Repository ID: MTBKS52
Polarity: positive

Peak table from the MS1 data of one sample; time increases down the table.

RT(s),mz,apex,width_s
908,715.203,1.6e1,4
908,647.628,1.4e1,7
909,564.555,2.9e1,9
909,578.581,2.7e1,4
909,494.475,2.3e1,10
909,554.581,2.3e1,5
909,518.482,1.7e1,14
909,656.622,1.4e1,4
909,544.484,1.4e1,4
909,556.486,1.4e1,5
909,246.885,1.3e1,6
909,562.539,3.5e1,6
909,522.512,3.3e1,14
909,158.969,3.3e1,9
909,624.633,2.1e1,4
909,182.197,2.1e1,5
909,602.567,2.0e1,4
909,614.573,1.6e1,6
909,598.511,1.6e1,5
909,539.546,1.5e1,4
909,651.658,1.2e1,5
909,136.030,1.2e1,4
909,639.678,1.0e1,5
910,113.969,4.7e1,21
910,313.909,3.0e1,5
910,632.618,2.3e1,8
910,630.608,2.1e1,6
910,137.971,2.0e1,5
910,575.532,1.9e1,5
910,244.889,1.9e1,3
910,467.268,1.7e1,5
910,551.540,1.5e1,2
910,101.510,4.6e1,38
910,114.018,3.0e1,20
910,514.529,1.7e1,4
910,601.580,1.2e1,4
910,657.617,1.2e1,6
911,537.530,1.8e1,5
911,523.500,1.7e1,5
911,566.567,3.1e1,9
911,599.413,2.2e1,8
911,496.242,1.4e1,5
911,354.940,1.4e1,11
911,456.471,1.1e1,4
911,443.344,1.0e1,5
911,504.471,9.3e0,4
912,592.591,3.1e1,4
912,100.960,2.0e1,4
912,185.992,2.0e1,5
912,109.522,1.9e1,7
912,652.688,1.7e1,5
912,678.696,1.4e1,11
912,128.953,1.3e1,5
912,548.525,3.7e1,20
912,512.525,2.3e1,4
912,618.593,2.3e1,11
912,535.523,1.6e1,3
912,521.496,1.3e1,5
913,595.612,2.5e1,5
913,286.912,2.5e1,11
913,615.430,2.0e1,4
913,715.198,1.9e1,4
913,609.629,1.8e1,11
913,102.132,1.3e1,5
913,117.965,3.3e1,27
913,594.607,2.8e1,7
913,338.344,2.1e1,7
913,666.702,2.0e1,5
913,111.281,1.7e1,8
913,619.615,1.5e1,7
913,163.999,1.5e1,4
913,509.500,1.5e1,3
913,178.997,1.4e1,9
913,649.645,1.4e1,9
913,188.982,1.1e1,7
913,655.244,9.4e0,4
914,101.012,4.0e1,35
914,596.616,2.6e1,5
914,468.444,2.0e1,5
914,124.966,1.8e1,7
914,633.648,1.7e1,3
914,927.255,1.5e1,3
914,635.642,1.3e1,4
914,637.663,1.1e1,3
914,682.641,9.7e0,4
914,142.995,4.9e1,19
914,538.533,3.6e1,7
914,624.643,2.9e1,8
914,586.552,2.6e1,3
914,256.918,2.0e1,11
914,507.285,1.7e1,6
914,603.572,1.5e1,7
915,578.564,3.9e1,4
915,830.522,1.4e1,3
915,273.132,1.3e1,4
915,519.483,9.4e0,3
915,125.975,1.2e1,3
915,101.967,1.2e1,5
915,302.898,1.2e1,3
915,470.463,1.1e1,4
915,341.889,1.1e1,6
916,582.601,2.5e1,7
916,512.518,2.5e1,3
916,698.672,1.6e1,4
916,716.714,1.2e1,3
916,102.511,1.1e1,10
916,443.327,1.1e1,5
916,646.641,2.5e1,3
916,602.574,2.4e1,5
916,167.994,2.3e1,7
916,558.510,1.8e1,4
917,662.652,2.5e1,4
917,549.526,2.0e1,6
917,182.194,1.6e1,5
917,465.264,1.3e1,4
917,547.520,1.2e1,5
917,663.668,9.7e0,5
917,564.557,3.6e1,4
917,622.637,3.6e1,6
917,590.574,3.4e1,13
917,632.609,2.8e1,3
917,604.592,2.8e1,4
917,623.630,2.6e1,4
917,579.580,2.6e1,12
917,163.995,1.9e1,4
917,282.921,1.4e1,5
917,136.026,1.3e1,5
918,600.428,4.1e1,2
918,601.425,3.0e1,4
918,656.634,1.5e1,4
918,584.617,1.3e1,6
918,427.306,1.1e1,3
918,592.594,3.9e1,11
918,617.428,3.7e1,4
918,546.513,2.1e1,2
918,644.607,1.9e1,5
919,138.985,4.2e1,4
919,524.531,3.8e1,6
919,604.582,3.0e1,19
919,630.595,2.3e1,6
919,660.658,2.2e1,3
919,313.917,2.1e1,3
919,507.272,1.7e1,6
919,265.259,1.6e1,3
919,109.022,1.0e1,4
919,618.606,3.2e1,6
919,494.816,2.2e1,9
919,715.221,1.6e1,5
919,663.650,1.5e1,4
919,528.546,1.0e1,5
920,611.640,1.4e1,2
920,606.612,3.2e1,4
920,581.593,2.7e1,8
920,498.515,2.4e1,6
920,137.969,2.2e1,12
920,577.563,1.9e1,4
920,644.615,1.9e1,8
920,518.472,1.6e1,6
920,483.482,1.6e1,4
921,828.549,4.5e1,5
921,578.567,4.4e1,5
921,522.499,3.3e1,3
921,600.426,3.0e1,6
921,589.569,1.8e1,9
921,110.521,1.5e1,13
921,102.134,1.4e1,5
921,113.967,4.6e1,6
921,468.445,2.2e1,4
921,649.648,1.7e1,7
921,556.592,1.6e1,5
921,637.670,1.4e1,4
922,580.583,4.4e1,23
922,524.522,3.8e1,16
922,551.541,3.2e1,12
922,586.532,2.3e1,6
922,600.561,2.1e1,9
922,521.487,1.7e1,7
922,633.428,1.7e1,4
922,702.693,1.1e1,3
922,165.996,4.9e1,28
922,145.958,4.6e1,15
922,582.611,3.2e1,5
922,146.984,3.0e1,22
922,313.912,2.7e1,4
922,183.970,2.1e1,5
922,100.959,2.1e1,6
922,156.998,1.9e1,6
922,591.582,1.9e1,8
922,758.588,1.7e1,4
922,666.681,1.6e1,3
922,417.749,1.3e1,4
922,415.313,1.0e1,4
923,565.568,2.6e1,5
923,570.597,1.4e1,7
923,568.587,3.6e1,9
923,284.920,3.2e1,4
923,539.534,2.7e1,5
923,575.542,1.7e1,11
923,466.440,1.4e1,6
923,178.998,1.3e1,14
924,496.493,3.6e1,3
924,560.520,2.8e1,7
924,678.675,2.3e1,4
924,559.510,1.9e1,4
924,110.523,1.5e1,4
924,552.551,4.8e1,14
924,596.625,3.8e1,4
924,506.476,2.2e1,14
924,537.538,2.1e1,5
924,609.619,2.1e1,4
924,597.618,2.0e1,5
924,658.637,1.9e1,12
924,637.652,1.5e1,3
924,113.521,1.4e1,6
925,524.528,4.8e1,3
925,617.585,1.9e1,5
925,154.974,1.8e1,7
925,244.891,1.6e1,13
925,167.992,1.5e1,10
925,693.668,1.4e1,5
925,602.572,2.7e1,7
925,599.432,2.4e1,5
925,614.573,2.4e1,7
925,549.526,2.2e1,10
925,656.609,1.8e1,6
925,815.525,1.4e1,5
925,128.959,1.3e1,6
925,369.310,1.1e1,5
925,102.508,1.0e1,6
926,508.491,3.0e1,4
926,492.462,1.5e1,8
926,224.998,1.3e1,11
926,680.710,1.2e1,5
926,241.892,3.6e1,13
926,622.642,3.1e1,3
926,646.631,3.1e1,9
926,610.640,3.0e1,7
926,624.647,2.8e1,8
926,525.522,2.5e1,7
926,563.544,2.5e1,5
926,530.482,2.0e1,3
926,601.565,1.9e1,5
926,621.627,1.5e1,6
926,399.316,1.3e1,4
926,486.512,1.1e1,4
926,336.326,1.1e1,4
927,593.579,2.8e1,7
927,417.240,1.6e1,3
927,188.982,1.4e1,3
927,487.377,1.2e1,6
928,770.513,3.6e1,4
928,648.652,3.0e1,20
928,453.791,2.8e1,9
928,639.696,1.4e1,3
928,554.572,4.6e1,10
928,520.502,3.0e1,3
928,609.626,2.2e1,8
928,497.502,1.9e1,5
928,927.262,1.8e1,8
928,286.915,1.8e1,8
928,124.966,1.4e1,7
929,630.612,2.8e1,5
929,553.560,2.7e1,3
929,579.569,2.6e1,8
929,500.524,1.4e1,5
929,642.600,2.3e1,5
929,715.218,2.0e1,4
929,504.460,1.4e1,4
929,354.945,1.3e1,6
929,452.426,1.0e1,3
930,540.552,4.3e1,17
930,522.514,3.8e1,5
930,512.531,3.5e1,7
930,666.689,2.1e1,3
930,103.956,1.8e1,4
930,511.520,1.6e1,4
930,616.588,3.6e1,5
930,534.508,3.6e1,13
930,482.476,2.7e1,6
930,138.982,2.4e1,2
930,561.524,2.3e1,13
930,518.476,2.0e1,5
930,670.637,1.9e1,6
930,117.962,1.9e1,3
930,605.603,1.7e1,7
931,574.539,3.5e1,22
931,551.546,2.7e1,4
931,565.552,2.5e1,6
931,688.689,1.7e1,9
931,651.673,1.5e1,6
931,620.621,4.8e1,7
931,646.640,2.8e1,10
931,154.980,2.6e1,4
931,595.614,2.1e1,7
931,677.677,1.7e1,4
931,661.662,1.6e1,6
931,542.575,1.4e1,4
932,562.541,5.0e1,23
932,596.612,3.9e1,3
932,621.629,3.2e1,4
932,245.886,3.0e1,11
932,334.320,2.7e1,4
932,581.589,2.6e1,18
932,658.626,2.6e1,6
932,617.578,2.2e1,8
932,498.502,2.2e1,7
932,672.659,2.0e1,4
932,523.513,1.9e1,6
932,573.538,1.8e1,8
932,598.638,1.6e1,8
932,601.551,1.2e1,5
932,186.985,4.8e1,8
932,606.601,4.1e1,5
932,690.703,2.2e1,6
932,758.572,2.1e1,5
932,528.548,1.9e1,11
932,635.646,1.8e1,6
932,401.298,1.7e1,4
933,526.539,3.7e1,17
933,553.551,2.4e1,4
933,542.580,2.1e1,5
933,570.478,1.8e1,6
933,533.486,1.5e1,8
933,575.541,1.4e1,6
933,304.901,1.2e1,4
933,703.697,1.1e1,4
933,508.500,3.8e1,7
933,146.986,3.5e1,15
933,660.652,3.4e1,7
933,656.621,2.2e1,3
933,628.588,1.9e1,5
933,938.620,1.7e1,4
933,445.324,1.4e1,3
934,580.591,5.2e1,9
934,604.585,4.6e1,12
934,596.624,4.5e1,11
934,610.631,3.3e1,8
934,158.969,3.0e1,13
934,611.637,2.2e1,3
934,182.196,1.9e1,3
934,440.377,1.4e1,3
934,520.489,3.3e1,11
934,511.507,2.1e1,6
934,100.961,2.0e1,6
934,702.701,1.5e1,4
934,125.977,1.2e1,6
934,677.700,1.2e1,11
935,590.572,4.4e1,13
935,510.512,4.1e1,10
935,799.536,2.4e1,4
935,313.911,2.0e1,4
935,110.522,1.3e1,3
935,576.554,4.7e1,20
935,608.612,4.3e1,3
935,638.652,3.5e1,6
935,565.563,3.4e1,12
935,546.508,2.8e1,9
935,556.593,2.2e1,6
935,558.502,2.2e1,6
935,633.628,1.7e1,5
935,109.521,1.4e1,8
935,454.433,1.2e1,6
936,566.577,4.9e1,4
936,618.600,4.4e1,14
936,513.516,1.9e1,4
936,625.639,1.5e1,3
936,530.460,1.2e1,5
936,181.128,4.2e1,5
936,665.413,3.3e1,3
936,602.579,3.1e1,6
936,688.681,2.8e1,7
936,963.615,2.2e1,5
936,569.592,2.1e1,5
936,598.525,1.9e1,4
936,506.478,1.8e1,5
936,504.452,1.1e1,4
937,616.596,3.3e1,8
937,674.664,2.8e1,12
937,532.489,2.4e1,3
937,137.968,1.7e1,9
937,316.209,2.8e1,5
937,715.206,1.9e1,10
937,692.711,1.8e1,8
937,163.998,1.5e1,4
937,398.251,1.3e1,5
937,128.958,1.3e1,13
937,640.668,1.2e1,6
937,796.546,1.0e1,5
938,435.300,4.4e1,5
938,587.547,1.8e1,5
938,117.966,1.6e1,7
938,514.546,1.6e1,2
938,602.439,4.3e1,3
938,549.533,2.2e1,6
938,689.450,1.6e1,3
938,452.296,1.6e1,6
938,706.723,1.3e1,7
938,483.484,1.0e1,5
939,540.558,4.8e1,25
939,381.248,3.9e1,7
